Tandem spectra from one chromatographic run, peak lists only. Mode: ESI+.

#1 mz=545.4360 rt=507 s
Mass	INTENSITY
181.0461	78
188.1634	85
227.9515	70
263.1314	44
278.9959	65
314.2888	72
359.2820	83
479.4284	82
498.4887	72
519.3302	100
523.4067	76
526.3570	91
542.4233	69

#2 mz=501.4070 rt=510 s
Mass	INTENSITY
221.1217	78
226.9501	100
228.8024	67
238.1046	48
257.2362	44
276.1570	54
294.9351	44
313.1814	49
348.0639	56
363.1209	52
398.2165	43
417.3019	54
454.2681	54
463.8673	48
467.8366	53
473.7314	54
499.3347	51
499.3860	47

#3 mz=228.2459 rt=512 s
Mass	INTENSITY
97.9939	15
134.9783	14
158.9629	13
163.0719	13
170.1026	13
185.1275	42
194.1319	42
198.1264	14
203.1395	38
203.2406	16
206.9117	13
212.1438	100
213.1362	23
214.1441	13
215.1604	15
221.1497	92
223.1390	14
225.1683	17

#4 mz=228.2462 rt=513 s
Mass	INTENSITY
95.0861	16
100.9717	15
130.1647	19
158.0460	21
158.9617	21
163.9367	18
185.1282	30
194.1301	48
203.1369	72
208.7944	19
210.2190	26
212.1453	100
213.1409	35
214.1507	28
221.1488	74
222.1509	30
224.1514	16
226.1583	21

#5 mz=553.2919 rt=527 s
Mass	INTENSITY
163.0035	62
226.9531	100
243.1499	62
250.2618	68
260.1884	88
281.1145	56
296.3216	56
388.2556	62
389.2681	54
391.2695	71
396.2299	68
419.1816	79
435.2306	81
492.3224	62
498.5779	78
502.1753	54
529.3387	63
536.9814	66

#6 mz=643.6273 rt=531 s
Mass	INTENSITY
122.0126	80
137.0094	52
153.0058	57
158.9630	57
171.0167	100
243.9398	45
277.1639	48
280.0742	50
285.2373	46
297.2027	46
335.7508	45
365.2582	45
390.0380	48
604.3341	51
626.5799	60
641.4354	65
641.5452	53
641.9186	48

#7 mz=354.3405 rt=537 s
Mass	INTENSITY
97.0445	9
99.0613	5
101.0385	11
111.1126	5
117.0727	5
131.0892	10
147.0801	6
161.0967	5
197.1651	5
251.2692	8
294.2724	5
295.2798	16
313.2912	59
314.2917	5
331.3017	100
332.3036	41
349.3114	12
350.3211	7

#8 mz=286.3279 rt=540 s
Mass	INTENSITY
95.0586	16
102.0482	14
128.1083	15
135.0413	19
177.1622	17
186.0693	19
193.0292	16
201.0528	23
213.1822	16
220.9272	24
252.1538	16
253.0966	17
268.2562	16
268.2973	23
269.3031	17
278.9487	17
284.2257	24
284.2913	100

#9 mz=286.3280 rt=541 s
Mass	INTENSITY
110.0550	24
111.1183	21
123.1185	18
150.9752	18
181.9119	26
190.0489	22
190.1203	18
216.9184	28
220.9352	28
238.9468	18
245.0369	19
250.1322	18
254.2665	24
263.8962	19
268.2564	20
284.1353	18
284.2585	25
284.2935	100

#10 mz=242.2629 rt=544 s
Mass	INTENSITY
98.1062	6
109.0994	18
111.0782	15
111.1152	15
121.1002	11
123.1160	9
125.0936	8
135.1164	13
136.1172	6
139.1125	6
153.1598	8
175.9539	6
177.1637	100
178.1673	8
195.1746	40
196.1765	12
205.1563	7
217.0399	7

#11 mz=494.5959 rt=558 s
Mass	INTENSITY
45.0190	48
158.9628	60
221.9487	37
226.9490	76
256.2801	46
264.9391	35
270.2722	35
270.3131	37
285.1871	35
288.9194	100
298.8557	36
424.8956	50
451.2708	44
453.3419	35
454.2075	38
489.9540	49
492.3616	62
492.5562	73

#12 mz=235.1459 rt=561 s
Mass	INTENSITY
65.9101	50
100.9675	49
122.0567	70
123.0567	38
123.8683	41
124.0766	54
135.0491	100
149.0591	38
172.0471	36
185.1324	42
210.8943	30
212.1440	97
217.9456	50
219.9453	48
221.1422	50
224.1359	39
233.1461	35

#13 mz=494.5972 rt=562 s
Mass	INTENSITY
226.9484	100
242.2838	49
270.3152	55
288.8048	39
288.9148	56
296.0988	41
332.7088	38
408.2406	47
420.0147	38
425.1758	50
462.3988	41
463.2038	35
474.3109	50
475.3130	52
491.3202	45
491.3675	51
492.3156	35
492.5461	55

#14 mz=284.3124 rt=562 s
Mass	INTENSITY
97.1034	59
123.0856	60
148.1059	56
158.1559	100
214.9883	72
259.1395	63
259.1683	54
275.1561	84
282.2760	66

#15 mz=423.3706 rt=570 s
Mass	INTENSITY
133.0850	54
205.1946	55
226.9458	100
288.9274	96
292.9936	61
293.1639	51
316.8591	51
378.2841	80

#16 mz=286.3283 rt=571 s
Mass	INTENSITY
102.9935	10
103.0744	7
125.0786	9
141.1599	7
143.1056	7
154.9978	6
156.1746	7
163.0693	7
178.1227	7
189.1556	6
194.9589	6
212.2130	9
217.9046	7
254.0191	8
259.1552	7
268.2911	6
284.2949	100

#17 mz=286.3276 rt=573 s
Mass	INTENSITY
132.9863	8
156.8943	10
158.9629	10
169.1901	9
181.0005	11
187.0810	11
195.1675	9
225.0041	9
231.0027	9
243.1279	11
244.2620	9
250.1419	12
254.1573	10
266.2816	9
268.3107	9
274.9019	12
278.9526	9
284.2928	100

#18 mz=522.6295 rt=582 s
Mass	INTENSITY
146.9768	29
185.8878	29
229.0013	30
293.0651	27
320.8597	40
324.1422	26
331.3004	28
340.3614	29
350.2510	34
354.3155	30
365.2292	29
377.7772	27
479.2673	100
486.3604	27
509.4621	28
520.3680	35
520.5767	29
520.8232	27

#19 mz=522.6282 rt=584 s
Mass	INTENSITY
181.0917	59
184.8853	100
185.8988	66
190.8981	51
231.1360	49
244.9626	57
252.0313	66
270.3093	68
279.1577	50
374.8163	59
387.1230	53
392.7984	54
461.3381	58
507.4712	58
518.8633	53
519.3576	82
520.2788	55
520.5812	86

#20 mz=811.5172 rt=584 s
Mass	INTENSITY
132.9845	6
150.1183	6
207.1352	7
226.9700	6
321.2321	9
363.2538	7
365.4084	7
382.8351	6
419.2762	100
420.2845	15
458.2908	7
498.3334	7
555.2263	15
561.3786	8
583.2499	6
608.8755	6
639.4068	6
809.5087	9

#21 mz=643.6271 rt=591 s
Mass	INTENSITY
139.0115	35
155.0158	40
171.0130	55
226.9541	74
250.1607	37
255.1116	31
270.8643	33
277.1470	40
309.1703	32
391.3091	67
393.2991	42
439.1502	32
442.8655	35
443.8970	32
504.7872	32
531.5338	37
612.4189	35
625.5803	100

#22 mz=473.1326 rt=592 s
Mass	INTENSITY
116.0497	7
128.1410	3
149.0581	4
172.1137	19
173.1181	5
200.9502	4
233.1123	5
270.0138	5
286.0336	5
288.0333	3
471.1043	100
471.3255	6

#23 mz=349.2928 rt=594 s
Mass	INTENSITY
160.1341	79
283.8601	54
347.1816	100
347.2897	53

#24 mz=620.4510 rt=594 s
Mass	INTENSITY
99.0685	58
113.0780	64
172.1096	78
230.0051	70
234.1834	70
278.9388	56
335.0064	64
360.3319	61
368.2169	56
430.8969	69
450.8170	67
518.0327	78
579.1048	77
600.4880	66
602.4943	63
606.9237	58
618.4244	100
618.4832	75

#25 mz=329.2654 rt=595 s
Mass	INTENSITY
98.1062	11
105.0663	14
147.0862	12
177.1254	12
245.2285	16
246.2306	13
253.2501	59
254.2543	34
263.1599	12
264.1294	13
273.0097	15
281.2483	100
282.2508	39
285.2842	13
299.9056	12
305.1642	12
327.3033	13
327.3393	12

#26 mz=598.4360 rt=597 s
Mass	INTENSITY
158.9603	51
187.9230	53
226.9534	100
233.1189	49
271.2738	51
275.1612	49
343.1872	49
410.7413	49
461.8549	56
464.8796	57
473.3158	55
493.5545	68
553.3820	71
554.3779	52
566.8851	51
589.7921	60
595.9179	57
596.4199	53

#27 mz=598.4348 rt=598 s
Mass	INTENSITY
220.1403	66
229.1188	66
243.0564	66
243.9323	66
251.1470	70
260.1720	74
295.2874	74
311.2824	77
322.2707	74
397.1371	75
409.1537	100
458.3414	89
481.3665	83
484.3258	68
551.0184	87
551.7382	79
594.3980	75
596.9142	70

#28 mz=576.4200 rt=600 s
Mass	INTENSITY
133.9820	55
164.9198	57
175.1153	59
255.0068	51
273.0931	58
318.2175	55
322.2207	51
349.1828	54
363.2805	51
405.1858	54
442.8654	53
479.2930	71
493.1038	62
542.3350	58
566.9091	75
573.9065	57
574.4015	100
574.4612	66

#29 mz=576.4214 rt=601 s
Mass	INTENSITY
146.1239	70
158.9604	72
208.1044	84
235.1306	70
243.9324	87
246.1226	70
249.1545	80
375.1899	79
442.8667	100
517.3770	69
525.2752	70
530.4241	67
565.4007	66
566.3890	79
573.4143	70
573.5394	67
573.9118	84
574.3442	72

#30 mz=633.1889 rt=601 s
Mass	INTENSITY
105.0663	21
149.0520	22
158.9624	36
226.0413	19
226.9519	100
298.0885	22
359.0670	22
362.9305	45
379.2992	25
388.1886	19
430.9149	73
430.9763	18
502.3451	17
585.7923	17
598.3945	25
598.9052	18
631.4464	25
631.5392	18

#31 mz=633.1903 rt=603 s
Mass	INTENSITY
223.0635	41
225.0614	32
226.9506	79
235.1309	32
253.7310	30
294.9548	37
362.9267	92
371.1112	31
373.0971	69
374.1015	34
430.9160	100
447.1243	29
452.9380	27
506.4482	26
587.4415	28
598.9031	42
631.3454	33
631.4021	36

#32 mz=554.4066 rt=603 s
Mass	INTENSITY
126.1249	37
133.0874	47
158.9680	36
188.1089	35
232.1326	42
276.1576	53
324.9099	37
353.0208	38
412.8544	39
430.9270	34
469.1817	41
543.3857	42
543.8848	45
551.5800	35
551.6392	34
551.8939	100
552.3367	42
552.6229	38

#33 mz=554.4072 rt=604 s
Mass	INTENSITY
225.1148	32
229.1493	34
237.1362	43
270.2754	33
284.3089	33
307.2193	35
315.2036	34
326.8069	32
328.2730	32
359.2257	48
416.8922	42
426.3120	49
517.4001	35
543.8702	35
551.6035	34
551.8959	100
552.3067	47
552.4072	43

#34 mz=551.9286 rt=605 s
Mass	INTENSITY
137.0102	100
199.1164	84
235.1262	68
253.1416	70
290.1358	75
297.1788	98
320.1844	68
322.9576	68
324.3576	61
340.2040	79
365.2868	84
381.1741	70
475.7229	67
483.4246	79
484.3134	75
513.3336	84
543.3743	91
543.8895	67

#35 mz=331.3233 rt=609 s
Mass	INTENSITY
86.0241	6
99.0684	8
102.0426	6
113.0848	10
129.0906	6
131.0906	8
143.1036	6
151.0760	6
235.1375	9
266.1295	10
266.1523	6
287.1907	6
294.9463	6
295.2862	6
313.2879	14
315.0697	7
329.1562	6
329.2428	100

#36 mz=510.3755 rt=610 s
Mass	INTENSITY
127.0362	6
177.0698	7
250.1546	7
257.2430	8
262.2534	6
363.7816	6
372.4039	5
373.2150	6
460.1032	5
471.7630	7
481.8108	6
483.9057	6
488.3291	6
507.3079	5
508.3771	10
508.4834	6
508.5784	100
508.8740	7

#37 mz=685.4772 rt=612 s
Mass	INTENSITY
226.9485	30
237.1507	20
247.1259	20
247.1666	25
316.1262	21
353.2836	100
354.2840	59
369.3030	20
430.9184	28
466.5336	28
516.4176	23
522.9089	33
545.4265	24
618.3093	24
650.3286	20
683.3984	22
683.4352	42
683.4985	24

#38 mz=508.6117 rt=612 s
Mass	INTENSITY
193.1236	71
212.1001	51
225.0728	53
267.2861	65
284.2944	69
302.2090	51
305.9191	50
346.7844	51
360.3012	62
371.1627	53
373.7109	100
406.3325	62
410.4714	71
438.2874	51
467.3551	51
491.1700	54
505.3599	58
506.7882	54

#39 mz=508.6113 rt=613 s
Mass	INTENSITY
241.9503	42
256.2960	44
285.3282	48
289.9189	47
301.0894	47
301.1723	48
306.8927	67
314.7974	49
432.3082	44
441.3359	100
441.3684	66
442.8625	48
444.8669	45
470.3682	46
471.1023	45
492.4374	62
506.3254	68
506.5493	49

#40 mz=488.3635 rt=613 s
Mass	INTENSITY
156.1326	83
168.1047	88
171.0100	79
179.1019	94
181.0838	79
254.0577	90
288.9200	77
298.1644	96
351.1966	90
353.0919	81
376.2358	85
418.9511	88
419.3138	77
422.7770	100
441.3475	87
466.3536	83
485.8565	90
486.2867	79

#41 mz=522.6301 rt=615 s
Mass	INTENSITY
184.8853	46
199.0574	52
199.1080	33
252.8811	35
271.3190	44
375.3020	38
377.7932	37
378.0795	31
378.7705	39
388.8470	63
425.2401	37
438.1712	32
488.3264	52
496.3184	32
497.5119	32
519.3572	68
520.3690	41
520.5850	100

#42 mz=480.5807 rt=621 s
Mass	INTENSITY
156.9765	71
199.0402	78
207.0347	82
242.1109	75
242.2862	100
242.9261	78
261.8859	65
270.3125	53
286.3035	73
349.0748	64
353.1660	78
413.1975	65
417.3020	69
423.3452	65
439.1667	67
477.3813	71
478.2389	78
478.7831	69

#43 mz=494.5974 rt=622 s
Mass	INTENSITY
242.2789	31
270.3217	31
489.8135	33
492.5469	100

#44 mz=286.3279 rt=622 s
Mass	INTENSITY
179.0827	10
213.9996	10
258.0282	11
268.3018	12
284.2935	100

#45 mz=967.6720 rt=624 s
Mass	INTENSITY
139.1148	5
158.9669	11
220.1049	5
226.9503	13
279.1520	5
473.3061	5
491.3640	7
493.5489	7
494.5651	100
495.2986	69
495.3914	6
495.5677	26
496.3011	43
496.5695	5
497.3033	9
536.2292	5
536.3141	6
794.3105	6

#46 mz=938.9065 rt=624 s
Mass	INTENSITY
226.9523	12
259.1714	7
281.0607	8
336.9113	7
390.8518	8
421.1410	7
430.9093	8
442.8870	8
451.3799	7
466.5340	100
467.5368	39
468.5310	8
468.7975	7
495.2883	7
566.9091	8
588.8309	8
768.5344	12
935.5413	11

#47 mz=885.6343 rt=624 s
Mass	INTENSITY
158.9664	11
210.2114	8
226.9520	12
294.1633	8
301.1502	8
387.2635	9
388.3297	7
413.2669	32
414.2748	10
430.9070	8
494.5674	83
495.3004	100
495.5695	33
496.3040	29
496.5719	11
497.3056	12
624.3121	7
660.8007	8

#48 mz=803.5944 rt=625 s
Mass	INTENSITY
184.0729	9
226.9494	22
242.9261	11
280.3104	10
329.2468	8
399.2262	8
413.2638	100
414.2684	34
415.2697	9
432.2785	8
465.1973	8
497.3040	9
503.3661	9
504.5456	9
568.3220	8
681.4228	13
695.3830	9
790.2990	11

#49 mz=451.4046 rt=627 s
Mass	INTENSITY
153.1276	33
159.1158	42
183.1381	33
187.0303	34
207.0318	37
226.9512	41
252.8815	34
256.2667	34
259.0218	35
342.1996	33
385.1862	35
387.3220	35
413.1246	43
413.2636	100
417.3791	40
431.2898	34
449.1906	65
449.3606	48

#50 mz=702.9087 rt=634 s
Mass	INTENSITY
158.9625	21
226.9530	40
242.9298	6
294.9371	8
298.8696	6
362.9253	33
397.3642	6
430.9146	100
431.9143	8
432.9378	7
460.9540	6
467.5367	7
498.8988	16
503.0057	7
563.4635	7
566.8913	22
645.4006	8
700.4379	6

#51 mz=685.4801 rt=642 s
Mass	INTENSITY
113.0610	40
123.1006	51
158.9602	58
160.9561	37
226.9530	100
253.1754	37
311.0981	40
331.1882	40
362.9270	69
391.2049	42
403.0641	36
405.1294	61
411.1156	37
444.1894	40
552.7517	40
620.4177	47
639.4195	36
666.6085	37

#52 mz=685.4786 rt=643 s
Mass	INTENSITY
125.0605	24
140.8452	30
158.9630	28
193.1092	27
219.0396	24
226.9477	100
253.1944	24
320.1901	27
347.7773	41
409.0640	27
430.9129	27
510.8587	25
520.7899	27
619.9169	24
627.7266	25
648.4600	25
682.6580	40
683.6366	27

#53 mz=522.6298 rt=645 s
Mass	INTENSITY
158.9656	19
203.1026	31
226.9462	25
252.8717	43
270.3152	53
275.1648	24
320.8602	56
320.9274	21
386.8692	20
388.8460	58
451.3824	17
457.8308	17
481.2889	24
500.4391	21
506.7996	17
519.5583	17
520.4442	17
520.5757	100

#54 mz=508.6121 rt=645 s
Mass	INTENSITY
226.9483	43
229.8053	45
270.3099	97
270.9746	50
271.3220	50
284.2884	50
306.8968	100
318.7952	43
322.1623	47
334.7252	45
335.2534	58
371.1780	45
372.1680	48
417.2274	44
444.9946	57
464.4833	47
492.5528	43
506.5626	65

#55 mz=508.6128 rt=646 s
Mass	INTENSITY
158.9674	35
159.1180	38
212.0270	42
226.9597	100
231.1623	40
256.2599	44
270.3111	36
284.2925	69
284.3328	41
284.3563	48
306.8904	39
376.8908	36
441.2896	56
441.3373	41
474.2852	47
491.5524	37
492.5479	35
493.4075	35

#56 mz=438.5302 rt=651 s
Mass	INTENSITY
227.9512	78
257.1469	59
340.9417	64
371.1574	100
371.1869	59
371.2406	78

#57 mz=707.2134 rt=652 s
Mass	INTENSITY
209.1039	47
224.0633	52
226.9522	63
228.9523	40
300.0595	43
301.1707	43
349.2707	51
351.1964	42
362.9169	41
423.3520	44
430.9101	40
432.9476	40
472.8856	50
499.8961	43
514.8427	46
663.4408	50
690.1890	55
705.4724	100

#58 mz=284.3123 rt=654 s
Mass	INTENSITY
123.1206	61
210.8695	64
213.1415	63
241.0742	66
243.8871	100
266.2908	85
267.2791	52
281.8582	78
282.1457	57
282.2825	67

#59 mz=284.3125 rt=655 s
Mass	INTENSITY
44.9642	82
170.1856	71
194.0152	61
198.0923	56
200.9802	59
209.1392	58
212.1898	70
214.8801	68
216.0253	59
218.9964	56
234.0802	65
239.0024	88
243.8887	67
258.9022	68
263.0241	56
265.2561	79
268.3026	64
282.2787	100

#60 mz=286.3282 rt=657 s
Mass	INTENSITY
98.0372	5
128.9547	4
184.8932	5
202.8690	5
217.1033	4
217.9193	4
219.9012	4
220.9266	4
235.1228	4
239.1471	4
257.2460	4
261.8923	6
266.2812	3
268.2958	6
269.3008	8
284.2945	100

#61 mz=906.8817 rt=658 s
Mass	INTENSITY
226.9503	100
294.9365	10
315.1464	9
362.9307	15
363.9295	13
430.9109	18
480.5394	12
494.5600	16
498.9026	26
565.2653	10
566.8885	21
567.3019	9
567.8947	9
634.8784	24
635.8887	17
702.8651	31
704.8645	9
770.8464	30

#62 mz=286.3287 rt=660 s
Mass	INTENSITY
111.1140	7
130.8942	6
137.0890	5
168.9905	5
185.9960	6
217.9042	6
218.9956	6
243.8781	6
257.0477	5
261.0198	7
268.2970	13
268.9705	8
283.2400	5
284.1899	7
284.2944	100

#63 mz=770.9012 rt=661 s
Mass	INTENSITY
90.9742	9
158.9631	21
190.0247	12
226.9505	100
227.9479	14
362.9266	27
403.2416	9
422.8180	9
428.2952	9
442.2888	10
498.9018	22
499.9067	15
566.8885	21
577.2736	9
586.6749	9
634.8834	12
705.4134	11
727.7528	9

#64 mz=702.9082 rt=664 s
Mass	INTENSITY
111.0808	8
158.9649	18
226.9496	71
294.9353	15
362.9265	37
430.8485	10
430.9142	100
432.9167	10
453.0100	9
466.8049	8
498.9003	36
499.8946	8
515.0892	8
566.8876	29
597.9075	9
600.6360	8
634.8727	13
699.4576	10

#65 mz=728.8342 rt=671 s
Mass	INTENSITY
88.0234	10
135.1153	7
184.8860	7
206.0675	9
226.9495	22
342.8696	8
388.8428	9
399.2891	8
430.9120	9
448.2216	8
481.5475	7
485.3636	8
521.1537	8
592.8145	15
660.7942	11
685.4312	100
686.4402	46
687.4355	23

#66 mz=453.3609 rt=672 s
Mass	INTENSITY
187.0343	100
200.2215	16
201.2113	19
216.9234	15
226.9429	19
226.9639	19
235.8896	19
252.8649	17
261.0257	31
298.9827	15
299.1238	17
342.0050	18
391.2889	15
450.2012	24
450.7504	19
451.1984	18
451.2944	17
451.7990	16

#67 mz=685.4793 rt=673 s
Mass	INTENSITY
209.0957	17
226.9481	100
248.1182	19
311.9248	24
355.1807	17
389.8285	20
430.9094	19
480.1726	22
484.9470	24
527.3743	18
566.8903	27
621.4694	26
634.8882	18
634.9634	17
674.0240	18
682.5121	20
683.4795	27
683.5394	18

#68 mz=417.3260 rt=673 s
Mass	INTENSITY
97.0639	100
116.0497	100
143.0625	78
176.0855	78
226.9450	76
301.2403	73
305.8348	73
353.2590	75
361.2833	94
362.3055	71
391.2484	75

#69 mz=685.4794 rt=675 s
Mass	INTENSITY
211.0517	85
216.9183	62
226.9499	100
305.8908	58
347.2399	67
362.9197	59
363.9898	88
379.9151	61
400.3281	56
408.2961	61
418.7177	76
429.2088	56
464.8749	76
519.9008	61
568.8814	64
618.8875	56
650.4341	62
683.7273	70

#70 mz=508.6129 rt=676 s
Mass	INTENSITY
166.0824	69
208.8833	54
226.9499	51
242.2846	49
256.3064	55
268.2992	100
270.3374	55
282.3136	48
285.3348	51
304.9731	68
310.0514	54
347.2554	63
372.3425	51
424.3947	48
447.6541	55
469.7887	55
505.5113	46
506.5578	98

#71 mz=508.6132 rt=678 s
Mass	INTENSITY
158.9704	37
193.0462	50
227.9545	38
256.2607	43
256.3020	100
257.2992	70
282.2777	45
308.3399	43
308.8993	45
318.7823	36
372.1619	44
407.3016	38
439.1526	86
441.4390	36
489.7948	42
505.2884	47
505.3839	37
506.5587	83

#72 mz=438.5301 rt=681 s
Mass	INTENSITY
136.9423	100
185.9400	69
226.9997	67
254.9369	67
301.2260	66
301.2640	71
340.3504	81
434.4076	66
436.4637	62
436.5178	60

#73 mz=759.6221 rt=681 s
Mass	INTENSITY
184.9317	27
227.0078	65
252.9354	23
337.0034	21
348.3362	22
383.2800	24
406.2884	31
420.9877	21
423.3111	22
495.3716	23
518.4177	22
535.4466	55
536.4518	33
647.5950	100
649.6061	33
693.8063	24
713.9853	27
756.7720	22

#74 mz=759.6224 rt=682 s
Mass	INTENSITY
218.1451	25
286.3097	29
379.2051	26
423.1886	42
430.9069	32
517.3303	34
524.8298	25
535.3256	100
536.3315	25
542.0602	25
556.7490	50
620.2394	27
634.8781	27
647.4482	78
648.4467	78
650.4334	33
685.6796	29
692.7335	35

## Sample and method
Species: Cyanobacteria
Instrument: maXis
Preparation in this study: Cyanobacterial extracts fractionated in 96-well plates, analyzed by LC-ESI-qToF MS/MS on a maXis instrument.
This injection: method: LC-ESI-qToF MS/MS, maXis
Project: Cyanobacteria
